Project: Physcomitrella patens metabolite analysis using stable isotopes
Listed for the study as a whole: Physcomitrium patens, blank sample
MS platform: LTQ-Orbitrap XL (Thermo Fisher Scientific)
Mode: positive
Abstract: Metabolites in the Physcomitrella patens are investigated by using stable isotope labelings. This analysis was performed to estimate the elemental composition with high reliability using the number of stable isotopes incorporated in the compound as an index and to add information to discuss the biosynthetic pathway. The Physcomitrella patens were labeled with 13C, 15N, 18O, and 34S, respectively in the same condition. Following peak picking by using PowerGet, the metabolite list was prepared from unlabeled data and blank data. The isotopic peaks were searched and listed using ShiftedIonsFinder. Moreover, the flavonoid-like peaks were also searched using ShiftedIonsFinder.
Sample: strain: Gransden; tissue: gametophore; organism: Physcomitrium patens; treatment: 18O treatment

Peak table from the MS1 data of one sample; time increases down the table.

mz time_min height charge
279.970 7.71 7.8e4 -
279.004 7.71 7.3e4 -
223.980 7.71 3.8e4 -
111.020 7.71 3.7e4 -
214.004 7.71 3.3e4 -
184.986 7.71 2.9e4 -
233.980 7.71 2.3e4 -
231.975 7.71 1.9e4 1
128.951 7.71 1.9e4 -
112.018 7.71 1.6e4 -
170.081 7.92 5.8e4 1
256.129 7.97 6.1e4 1
300.129 8.09 1.4e5 1
283.102 8.13 2.2e4 1
328.160 8.18 1.0e5 1
217.106 8.18 8.9e4 2
150.058 8.18 5.8e4 -
238.074 8.22 1.3e5 1
684.256 8.22 3.7e4 1
277.103 8.22 2.3e4 -
121.050 8.22 1.8e4 -
292.133 8.26 3.5e4 1
158.003 8.30 9.3e4 -
141.959 8.30 9.0e4 -
186.956 8.35 1.0e5 -
182.985 8.35 9.2e4 1
195.088 8.35 8.5e4 -
356.119 8.35 3.5e4 1
177.039 8.44 2.0e4 -
829.282 8.53 6.0e4 1
171.149 8.61 1.1e5 -
141.959 8.61 9.6e4 -
158.003 8.61 9.5e4 1
846.309 8.61 7.4e4 1
186.956 8.61 7.1e4 1
649.219 8.66 4.0e4 1
405.162 8.66 2.2e4 1
158.003 8.88 8.9e4 -
163.133 8.93 5.7e4 -
210.061 8.97 1.4e5 -
141.959 9.02 9.3e4 -
119.107 9.06 6.1e4 -
175.024 9.11 4.5e4 1
287.980 9.11 2.3e4 -
337.975 9.11 2.0e4 1
193.034 9.15 6.7e4 1
186.956 9.29 9.5e4 -
158.003 9.29 8.9e4 -
107.070 9.33 2.2e4 -
182.985 9.38 8.4e4 -
119.107 9.38 5.9e4 -
171.149 9.42 1.1e5 -
195.088 9.42 8.8e4 -
163.133 9.42 5.8e4 -
846.308 9.51 2.0e4 1
129.127 9.60 1.9e4 -
141.959 9.65 1.0e5 -
283.263 9.65 4.7e4 -
133.086 9.65 2.5e4 -
137.132 9.65 1.6e4 -
279.004 9.69 6.7e4 -
153.127 9.69 4.7e4 1
233.980 9.69 2.3e4 1
154.159 9.69 1.8e4 -
255.232 9.69 1.6e4 -
186.956 9.73 1.4e5 -
1008.361 9.73 9.6e4 1
209.964 9.73 7.2e4 -
191.954 9.73 6.4e4 -
158.961 9.73 6.3e4 -
184.986 9.73 4.1e4 -
111.020 9.73 3.3e4 -
179.070 9.73 3.1e4 -
237.977 9.73 2.3e4 -
163.940 9.73 2.2e4 -
265.972 9.73 2.0e4 -
118.943 9.73 1.7e4 -
219.949 9.73 1.6e4 -
991.335 9.82 1.2e5 1
141.018 9.82 9.6e4 -
224.014 9.82 9.6e4 -
217.523 9.82 8.7e4 -
384.150 9.82 5.7e4 1
238.092 9.82 4.7e4 -
392.004 9.82 3.5e4 -
667.229 9.82 3.2e4 1
209.536 9.82 3.2e4 -
124.039 9.82 3.1e4 -
224.128 9.82 3.0e4 -
179.044 9.82 3.0e4 -
377.048 9.82 2.4e4 -
361.074 9.82 2.4e4 -
438.009 9.82 1.8e4 -
363.050 9.82 1.8e4 -
201.548 9.82 1.7e4 -
332.562 9.86 1.5e5 -
829.282 9.86 9.9e4 1
434.188 9.86 9.5e4 1
256.066 9.86 8.9e4 -
664.116 9.86 8.9e4 1
811.271 9.86 7.8e4 1
973.325 9.86 7.7e4 1
1315.441 9.86 7.6e4 1
1170.414 9.86 7.0e4 1
534.204 9.86 6.8e4 1
325.113 9.86 6.6e4 1
119.107 9.86 6.6e4 -
449.188 9.86 6.0e4 -
1135.377 9.86 4.8e4 -
367.117 9.86 4.6e4 -
649.219 9.86 4.5e4 1
562.247 9.86 4.1e4 -
263.087 9.86 3.7e4 -
901.303 9.86 3.4e4 2
305.146 9.86 3.1e4 -
1332.467 9.86 3.0e4 -
303.130 9.86 2.9e4 -
487.166 9.86 2.9e4 -
820.276 9.86 2.7e4 2
233.113 9.86 2.6e4 -
344.134 9.86 2.5e4 -
240.121 9.86 2.4e4 -
397.128 9.86 2.1e4 -
285.119 9.86 2.0e4 -
910.318 9.86 1.9e4 -
250.038 9.86 1.7e4 -
406.146 9.90 1.3e5 1
680.224 9.90 3.7e4 1
663.198 9.90 3.4e4 1
250.062 9.90 2.3e4 -
982.330 9.90 2.3e4 2
217.598 9.90 2.1e4 -
131.034 9.90 2.0e4 -
566.165 9.90 1.9e4 -
360.140 9.98 1.8e4 -
346.125 10.02 2.8e4 -
175.024 10.07 1.4e5 1
171.149 10.07 1.1e5 -
195.088 10.07 8.9e4 -
158.003 10.07 8.5e4 -
287.980 10.07 6.6e4 1
437.973 10.07 4.0e4 -
215.016 10.07 3.6e4 -
262.998 10.07 2.9e4 -
230.990 10.07 2.5e4 -
438.981 10.07 2.4e4 -
238.092 10.07 2.1e4 -
309.022 10.07 2.1e4 -
147.029 10.07 2.0e4 -
279.571 10.07 1.9e4 -
157.021 10.07 1.7e4 -
256.129 10.11 9.1e4 1
107.070 10.11 8.6e4 -
130.050 10.11 6.9e4 -
337.975 10.11 6.5e4 1
124.097 10.11 5.9e4 -
279.575 10.11 3.1e4 2
291.951 10.11 2.8e4 -
242.983 10.11 2.0e4 -
409.019 10.11 1.9e4 -
152.128 10.11 1.7e4 -
420.020 10.33 1.7e4 -
314.145 10.37 9.3e4 1
135.065 10.37 3.0e4 -
227.035 10.41 5.3e4 -
170.081 10.55 5.3e4 1
170.081 10.64 9.1e4 1
182.985 10.68 8.9e4 -
158.003 10.68 8.6e4 -
171.149 10.73 1.1e5 -
292.133 10.77 3.7e4 1
141.959 10.86 7.8e4 -
259.092 10.86 1.7e4 -
328.160 10.90 9.9e4 1
283.102 10.90 4.7e4 1
121.050 10.90 4.0e4 -
305.084 10.90 3.1e4 1
276.101 10.94 4.5e4 -
274.176 10.94 1.7e4 -
141.959 10.99 9.1e4 1
195.088 10.99 8.4e4 -
209.024 10.99 1.9e4 -
158.003 11.12 8.7e4 -
388.181 11.12 2.3e4 1
613.159 11.16 6.7e4 1
279.004 11.24 1.2e5 -
158.961 11.24 1.0e5 -
191.954 11.24 9.8e4 -
209.964 11.24 9.7e4 -
111.020 11.24 9.1e4 -
184.986 11.24 8.7e4 -
233.980 11.24 5.6e4 1
227.983 11.24 4.4e4 -
237.977 11.24 3.6e4 -
112.018 11.24 3.3e4 -
265.972 11.24 3.0e4 -
260.975 11.24 3.0e4 -
199.988 11.24 2.5e4 -
234.977 11.24 2.5e4 -
219.948 11.24 2.5e4 -
163.940 11.24 2.2e4 -
306.999 11.24 1.6e4 -
158.003 11.28 8.3e4 -
518.172 11.28 1.9e4 1
163.133 11.33 5.6e4 -
284.134 11.46 2.5e4 1
141.959 11.51 8.7e4 -
358.134 11.51 2.1e4 1
330.060 11.51 1.6e4 -
119.107 11.55 6.1e4 -
182.985 11.64 8.8e4 -
282.119 11.64 1.9e4 2
251.124 11.68 2.4e4 1
563.231 11.68 1.9e4 -
132.102 11.73 7.6e4 -
274.176 11.73 3.1e4 1
410.670 11.77 8.7e4 2
149.045 11.77 4.3e4 -
172.170 11.82 1.8e4 -
535.188 11.86 6.0e4 1
486.128 11.86 2.5e4 -
170.081 11.90 4.8e4 -
193.068 11.95 2.0e4 -
182.985 11.99 8.5e4 -
245.077 11.99 2.6e4 -
174.149 11.99 2.2e4 -
247.129 12.04 4.7e4 -
190.071 12.04 2.5e4 -
136.076 12.04 1.6e4 -
165.055 12.08 4.2e4 -
356.137 12.08 3.1e4 -
306.586 12.08 2.4e4 -
284.134 12.11 1.3e5 1
138.091 12.11 4.3e4 -
105.055 12.11 3.4e4 -
346.055 12.11 3.2e4 -
312.165 12.11 2.1e4 -
267.107 12.11 1.8e4 -
398.202 12.11 1.6e4 -
515.111 12.15 6.2e4 1
343.094 12.15 3.7e4 2
663.198 12.15 2.6e4 1
171.149 12.19 1.1e5 -
187.135 12.19 9.5e4 -
158.003 12.19 8.5e4 -
402.161 12.19 6.4e4 1
382.135 12.19 6.1e4 1
241.155 12.19 5.5e4 1
314.145 12.19 4.8e4 1
666.283 12.19 2.7e4 -
301.085 12.19 1.6e4 -
151.046 12.19 1.6e4 -
268.104 12.23 2.1e4 -
252.090 12.23 1.7e4 -
274.176 12.31 1.3e5 1
305.001 12.31 3.3e4 -
213.980 12.31 1.9e4 -
187.135 12.34 1.5e5 2
373.263 12.34 1.2e5 1
197.147 12.34 3.0e4 2
177.647 12.34 1.8e4 -
165.055 12.38 1.3e5 1
136.076 12.38 5.1e4 -
156.144 12.41 3.4e4 2
182.078 12.41 3.2e4 -
309.111 12.41 2.2e4 -
182.084 12.41 2.1e4 -
311.281 12.45 4.1e4 1
382.134 12.49 1.1e5 1
311.134 12.49 3.1e4 -
328.160 12.49 2.2e4 -
196.140 12.49 1.7e4 -
141.959 12.53 6.3e4 -
261.144 12.53 2.0e4 -
455.090 12.53 1.7e4 -
294.118 12.57 4.4e4 1
268.104 12.60 1.3e5 1
182.985 12.60 1.1e5 -
297.265 12.60 4.8e4 -
328.124 12.60 2.8e4 -
574.164 12.60 2.6e4 1
431.202 12.60 2.4e4 -
497.198 12.60 1.9e4 -
212.125 12.64 1.5e5 2
423.242 12.64 6.7e4 1
510.195 12.64 4.5e4 1
274.176 12.64 4.4e4 -
149.136 12.64 4.0e4 -
140.096 12.64 3.4e4 -
361.260 12.64 3.2e4 1
181.133 12.64 3.0e4 -
528.368 12.64 2.8e4 1
442.119 12.64 2.6e4 1
180.126 12.67 2.9e4 -
377.255 12.67 1.6e4 -
189.131 12.70 2.8e4 2
197.147 12.78 2.3e4 -
202.636 12.78 2.0e4 -
194.118 12.78 1.6e4 -
428.122 12.82 5.7e4 1
344.098 12.82 2.8e4 -
177.647 12.82 1.8e4 -
187.135 12.87 1.5e5 2
373.263 12.87 1.0e5 1
158.003 12.87 9.3e4 -
255.601 12.87 4.7e4 -
328.160 12.87 3.6e4 1
209.024 12.87 2.0e4 -
149.081 12.87 2.0e4 -
402.161 12.87 1.9e4 -
311.134 12.87 1.8e4 -
284.099 12.91 6.6e4 -
311.281 12.91 4.7e4 -
156.144 12.91 3.2e4 2
261.145 12.91 2.7e4 -
203.139 12.91 1.6e4 -
213.127 12.95 3.1e4 -
383.145 12.95 3.1e4 1
258.145 12.95 2.2e4 -
223.064 12.95 1.8e4 -
298.113 12.99 1.1e5 1
557.122 12.99 7.0e4 1
297.265 12.99 2.6e4 -
517.178 12.99 2.6e4 1
149.136 12.99 2.5e4 -
189.131 12.99 2.1e4 -
163.644 12.99 1.9e4 -
231.050 12.99 1.6e4 -
189.123 13.02 3.2e4 -
323.069 13.06 5.2e4 2
284.134 13.10 6.9e4 1
112.018 13.10 2.3e4 -
267.107 13.10 2.2e4 -
250.991 13.10 1.7e4 -
343.253 13.19 2.0e4 -
160.108 13.19 1.9e4 -
232.027 13.23 2.3e4 -
173.160 13.23 1.9e4 -
237.150 13.23 1.8e4 3
250.051 13.26 1.2e5 -
294.599 13.26 1.0e5 2
369.121 13.26 3.0e4 -
494.198 13.26 2.6e4 1
171.029 13.26 2.4e4 -
178.027 13.26 2.1e4 -
188.141 13.26 2.1e4 2
188.092 13.30 2.7e4 -
221.092 13.30 2.0e4 -
268.061 13.35 5.1e4 -
194.118 13.35 1.7e4 -
181.073 13.35 1.6e4 2
163.133 13.39 5.9e4 -
119.107 13.39 5.6e4 -
351.122 13.39 3.8e4 1
189.123 13.39 1.6e4 -
171.149 13.43 1.3e5 -
182.985 13.43 1.1e5 -
352.137 13.43 5.1e4 -
204.154 13.43 4.1e4 2
116.053 13.43 3.6e4 1
343.253 13.43 2.3e4 -
169.049 13.43 1.6e4 -
151.096 13.43 1.6e4 -
579.886 13.47 1.9e4 3
173.165 13.52 1.8e4 -
314.145 13.56 1.5e5 1
496.160 13.56 3.5e4 1
167.013 13.56 2.0e4 -
297.118 13.56 1.9e4 -
367.117 13.60 5.1e4 -
369.121 13.60 4.3e4 1
302.069 13.60 4.3e4 -
510.193 13.60 3.1e4 -
375.263 13.63 3.6e4 -
188.639 13.63 2.7e4 -
365.156 13.63 1.9e4 -
285.083 13.63 1.6e4 -
188.147 13.66 4.7e4 2
302.186 13.66 4.1e4 1
188.149 13.66 3.3e4 2
375.284 13.66 3.2e4 -
331.096 13.66 2.7e4 -
188.646 13.66 2.0e4 -
171.149 13.69 1.2e5 -
182.985 13.69 9.8e4 -
195.088 13.69 8.4e4 -
204.027 13.69 6.0e4 -
188.150 13.69 2.3e4 2
176.032 13.69 1.7e4 -
111.020 13.72 6.6e4 -
400.145 13.75 2.0e4 1
442.138 13.75 1.7e4 1
188.129 13.75 1.6e4 -
188.133 13.78 2.7e4 2
260.139 13.81 3.5e4 -
316.202 13.81 3.4e4 1
188.638 13.81 2.3e4 -
494.198 13.84 1.4e5 1
579.886 13.84 8.1e4 3
655.391 13.84 6.8e4 1
